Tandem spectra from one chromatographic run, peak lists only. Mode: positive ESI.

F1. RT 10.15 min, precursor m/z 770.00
M/Z,height
123.115,17
135.116,15
201.166,16
280.264,15
533.257,50
534.257,18
592.263,16
593.278,100
594.273,31
611.468,25

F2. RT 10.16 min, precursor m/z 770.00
M/Z,height
133.104,26
145.098,33
161.134,33
201.165,25
280.264,35
533.257,90
592.272,51
593.277,100
594.281,56
611.467,41

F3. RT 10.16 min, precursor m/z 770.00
M/Z,height
133.102,20
135.118,29
145.101,25
147.118,24
161.135,20
533.258,58
592.265,26
593.275,100
594.273,33
611.467,43

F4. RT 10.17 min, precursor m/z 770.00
M/Z,height
131.085,32
135.117,26
280.261,26
533.253,68
534.259,39
592.264,42
593.277,100
594.282,36
611.469,50
612.456,34

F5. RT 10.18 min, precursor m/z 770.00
M/Z,height
149.131,41
533.257,89
534.258,57
564.283,54
591.260,42
592.270,56
593.281,97
594.278,57
611.466,100
612.475,66

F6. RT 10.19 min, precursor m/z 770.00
M/Z,height
147.118,47
149.131,36
335.258,42
533.255,86
534.258,48
591.255,38
592.267,44
593.282,100
594.284,46
611.463,73

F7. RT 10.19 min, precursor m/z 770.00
M/Z,height
161.133,30
173.135,23
280.263,31
335.261,26
533.258,77
591.255,24
592.267,59
593.275,100
594.282,34
611.471,67

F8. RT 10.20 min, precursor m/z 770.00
M/Z,height
133.101,31
147.117,30
161.132,37
173.133,32
201.163,33
215.173,32
533.256,83
564.294,35
593.274,100
611.472,52

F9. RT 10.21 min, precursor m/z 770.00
M/Z,height
121.099,28
133.103,22
149.132,23
159.115,27
161.134,23
533.254,78
592.268,40
593.272,100
594.291,31
611.470,39

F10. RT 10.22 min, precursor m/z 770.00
M/Z,height
107.087,34
109.102,31
135.118,45
280.262,41
533.246,70
592.257,30
593.275,100
594.279,50
609.270,29
611.464,42

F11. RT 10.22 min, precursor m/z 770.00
M/Z,height
121.101,39
135.117,59
187.153,42
533.258,80
534.259,57
591.262,42
592.266,55
593.277,100
594.277,49
611.474,45

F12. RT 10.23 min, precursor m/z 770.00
M/Z,height
109.102,16
149.135,17
159.117,20
280.262,19
533.249,44
534.252,40
592.275,25
593.270,100
594.282,38
668.617,17

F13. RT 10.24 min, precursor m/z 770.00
M/Z,height
81.072,27
147.116,30
149.132,36
159.115,35
280.263,31
533.243,37
533.264,30
592.264,53
593.275,100
594.282,30

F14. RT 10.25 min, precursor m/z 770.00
M/Z,height
121.101,30
133.100,35
157.104,29
173.132,30
280.260,44
533.257,67
534.259,30
592.273,47
593.275,100
594.279,53

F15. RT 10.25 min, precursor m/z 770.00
M/Z,height
133.100,31
135.119,40
173.137,29
313.277,31
533.260,67
591.264,40
593.276,100
594.281,53
682.638,28
696.537,28

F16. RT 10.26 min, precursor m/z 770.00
M/Z,height
119.086,23
133.102,29
135.120,25
149.134,23
161.132,24
533.261,48
534.262,36
592.262,59
593.276,100
684.644,24

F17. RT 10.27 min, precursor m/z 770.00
M/Z,height
107.085,35
133.101,45
149.132,30
175.151,30
262.252,27
313.278,38
533.256,54
593.274,100
594.278,43
668.604,32

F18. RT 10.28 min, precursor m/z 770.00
M/Z,height
161.130,33
175.147,44
262.254,36
533.258,100
534.261,44
593.261,41
593.288,82
594.275,47
668.622,54
696.547,39

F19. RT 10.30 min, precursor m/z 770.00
M/Z,height
121.102,34
133.102,49
147.119,35
313.274,34
533.257,100
534.255,37
593.280,57
668.622,58
684.645,65
696.544,40

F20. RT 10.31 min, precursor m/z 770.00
M/Z,height
95.086,39
175.147,39
335.263,40
533.260,51
534.251,41
591.257,47
593.282,100
668.617,39
684.649,43
696.552,48

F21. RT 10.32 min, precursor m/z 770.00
M/Z,height
107.088,57
147.117,57
159.115,55
173.134,60
533.253,100
593.273,89
668.620,54
682.621,57
684.656,53
696.549,62

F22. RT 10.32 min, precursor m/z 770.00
M/Z,height
121.102,44
161.133,49
262.257,45
313.268,46
533.257,56
593.288,100
594.282,67
683.621,54
696.547,80
714.558,84

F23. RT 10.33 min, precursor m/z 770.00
M/Z,height
161.136,47
262.251,35
280.265,37
533.257,39
534.489,52
593.275,100
682.639,49
696.549,95
697.548,61
714.549,58

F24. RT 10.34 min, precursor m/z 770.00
M/Z,height
145.105,37
262.249,43
280.264,42
533.255,54
534.489,40
592.276,59
593.281,100
594.280,44
696.543,99
697.542,46

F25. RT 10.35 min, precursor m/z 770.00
M/Z,height
133.101,65
533.260,77
534.487,51
593.277,80
611.473,50
682.635,51
696.543,100
697.546,59
714.541,64
715.563,50

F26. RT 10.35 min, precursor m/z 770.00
M/Z,height
516.476,29
533.262,42
534.483,34
593.274,57
594.276,31
682.638,36
696.539,100
697.549,34
714.553,68
736.534,32

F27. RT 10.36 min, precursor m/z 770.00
M/Z,height
262.256,56
533.259,52
534.494,47
593.279,51
682.633,52
696.528,100
696.554,71
697.547,67
714.555,73
715.561,45

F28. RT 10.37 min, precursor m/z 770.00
M/Z,height
161.133,26
262.252,52
533.256,32
534.490,38
535.496,30
593.281,53
696.544,100
697.550,26
714.550,57
715.551,26

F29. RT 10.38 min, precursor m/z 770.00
M/Z,height
262.254,54
533.253,53
534.493,68
593.276,58
628.371,35
682.640,39
696.546,100
714.554,79
715.565,38
736.543,33

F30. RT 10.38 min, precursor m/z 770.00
M/Z,height
262.256,48
280.270,32
516.489,33
533.257,34
534.492,77
668.623,33
696.525,39
696.547,87
697.548,62
714.557,100

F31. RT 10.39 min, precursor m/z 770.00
M/Z,height
95.085,32
262.255,55
533.254,30
534.491,70
593.271,53
668.624,38
696.542,100
697.544,66
714.552,73
715.553,33

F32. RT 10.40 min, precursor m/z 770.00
M/Z,height
159.117,30
173.133,29
262.256,50
534.489,46
593.281,37
668.635,32
696.544,100
697.548,69
714.549,77
715.560,40

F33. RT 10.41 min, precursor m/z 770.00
M/Z,height
262.252,74
280.262,33
533.259,57
534.492,75
593.280,42
682.645,39
696.541,95
697.540,53
714.552,100
715.555,45

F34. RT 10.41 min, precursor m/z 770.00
M/Z,height
262.253,31
533.255,39
534.491,36
593.277,42
668.633,28
684.649,27
696.541,100
697.544,51
714.555,77
715.560,29

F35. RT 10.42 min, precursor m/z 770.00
M/Z,height
161.132,24
175.151,24
262.255,23
533.255,40
534.491,39
593.272,25
670.627,25
684.651,36
696.541,100
714.559,47

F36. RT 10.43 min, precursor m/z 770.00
M/Z,height
280.264,27
533.259,28
534.493,47
593.271,34
594.276,29
668.624,29
684.651,27
696.540,100
697.542,59
714.552,57

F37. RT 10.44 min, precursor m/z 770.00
M/Z,height
135.117,38
159.114,38
313.274,38
534.485,47
593.277,55
654.617,46
696.547,100
697.553,47
714.553,86
715.547,55

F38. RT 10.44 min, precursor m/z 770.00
M/Z,height
161.130,30
262.255,46
533.256,46
534.488,30
592.272,34
593.282,35
684.639,32
696.543,100
697.551,33
714.554,93

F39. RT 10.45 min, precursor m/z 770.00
M/Z,height
149.131,46
262.252,35
533.254,33
534.490,52
593.277,60
613.488,36
628.382,34
696.544,100
697.543,60
714.553,61

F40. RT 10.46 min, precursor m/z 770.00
M/Z,height
161.133,58
262.250,47
533.252,56
593.280,73
613.477,51
682.636,71
696.542,100
697.542,45
714.553,75
715.552,44

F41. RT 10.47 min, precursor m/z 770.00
M/Z,height
280.264,46
313.276,45
533.251,66
534.488,45
593.277,57
594.283,46
613.485,64
654.605,55
696.546,100
714.555,67

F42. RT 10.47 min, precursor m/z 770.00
M/Z,height
335.260,47
533.262,53
534.491,41
593.275,78
613.485,47
654.610,41
682.641,48
684.637,39
696.542,100
714.553,57

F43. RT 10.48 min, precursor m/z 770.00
M/Z,height
121.101,52
147.116,60
335.258,57
534.260,56
593.285,67
613.487,71
668.622,62
696.537,100
697.538,52
714.551,71

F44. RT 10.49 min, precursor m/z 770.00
M/Z,height
161.133,40
283.271,35
313.273,38
533.254,59
592.264,44
593.275,100
613.483,53
685.656,43
714.546,48
715.548,36

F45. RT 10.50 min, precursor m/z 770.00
M/Z,height
135.117,50
145.103,46
262.253,56
335.262,55
516.481,45
593.273,87
654.601,61
682.634,75
696.541,100
714.556,54

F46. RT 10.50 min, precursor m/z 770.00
M/Z,height
121.102,76
133.101,97
159.116,88
335.272,85
593.282,100
654.607,92
682.640,83
684.646,78
696.538,77
714.554,78

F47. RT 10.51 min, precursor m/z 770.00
M/Z,height
109.100,60
280.266,70
533.256,100
534.488,73
593.278,76
594.274,63
684.651,72
696.543,94
710.659,65
714.550,95

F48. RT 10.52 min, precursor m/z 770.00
M/Z,height
161.134,85
533.250,88
593.277,96
613.476,87
654.602,100
682.629,93
684.640,97
696.558,74
697.547,75
714.554,82

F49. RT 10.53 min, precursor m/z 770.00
M/Z,height
133.100,53
533.258,69
593.279,100
594.284,66
655.613,53
682.638,62
684.647,83
696.542,52
697.542,54
714.545,80

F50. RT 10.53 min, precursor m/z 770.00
M/Z,height
165.092,47
262.254,50
313.271,48
533.255,74
593.278,100
654.605,88
682.642,71
684.654,58
696.541,72
714.553,63

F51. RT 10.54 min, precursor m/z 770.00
M/Z,height
159.119,53
161.133,52
533.255,69
534.484,70
593.277,82
611.470,68
654.608,100
682.636,84
684.650,60
696.538,60

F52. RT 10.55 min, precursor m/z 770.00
M/Z,height
262.253,43
283.264,40
335.264,43
533.257,58
593.279,82
611.466,65
613.484,47
654.598,100
682.644,52
684.649,48

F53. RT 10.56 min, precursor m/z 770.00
M/Z,height
159.120,38
262.254,34
335.257,34
593.277,100
611.470,51
612.468,35
654.608,47
655.604,33
684.647,44
696.531,39

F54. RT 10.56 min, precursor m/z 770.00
M/Z,height
335.257,39
533.261,65
534.486,47
564.287,39
593.277,100
611.469,62
612.474,46
654.599,62
655.613,52
682.626,47

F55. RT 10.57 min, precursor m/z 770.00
M/Z,height
283.261,36
335.259,42
533.256,54
534.493,35
591.267,42
593.271,100
611.466,79
613.481,33
654.609,43
684.648,52

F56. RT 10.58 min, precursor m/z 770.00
M/Z,height
119.085,47
262.254,48
283.264,65
533.253,71
591.257,41
593.277,100
611.474,66
654.605,68
682.633,58
684.655,47

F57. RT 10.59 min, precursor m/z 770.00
M/Z,height
119.086,58
533.260,47
591.258,48
592.269,50
593.277,100
611.470,69
654.599,92
682.629,52
684.648,60
696.531,58

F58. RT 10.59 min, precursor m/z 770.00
M/Z,height
262.251,61
283.265,52
533.255,64
534.495,63
591.259,49
593.275,100
654.606,98
656.616,49
682.632,64
684.652,61

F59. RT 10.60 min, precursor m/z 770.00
M/Z,height
135.117,49
147.119,51
159.119,50
173.134,50
283.254,80
534.488,52
593.280,100
611.467,80
654.609,82
696.549,63

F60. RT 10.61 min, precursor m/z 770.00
M/Z,height
533.258,47
534.482,44
550.268,69
564.289,39
593.273,100
594.275,50
613.487,48
654.607,45
682.630,51
684.644,43

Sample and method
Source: Sceletium
Preparation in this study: Dried leaves ground in liquid nitrogen, extracted in methanol (50 mg/mL) with vortexing and sonication. UPLC BEH C18, ammonium hydroxide water/acetonitrile gradient, 13 min, Synapt G2 qToF ESI positive, MSE.
Method: UPLC BEH C18, Synapt G2 qToF, ESI positive, MSE
Material: leaf
Extract: methanol
Data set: Sceletium Molecular Networking - All Data
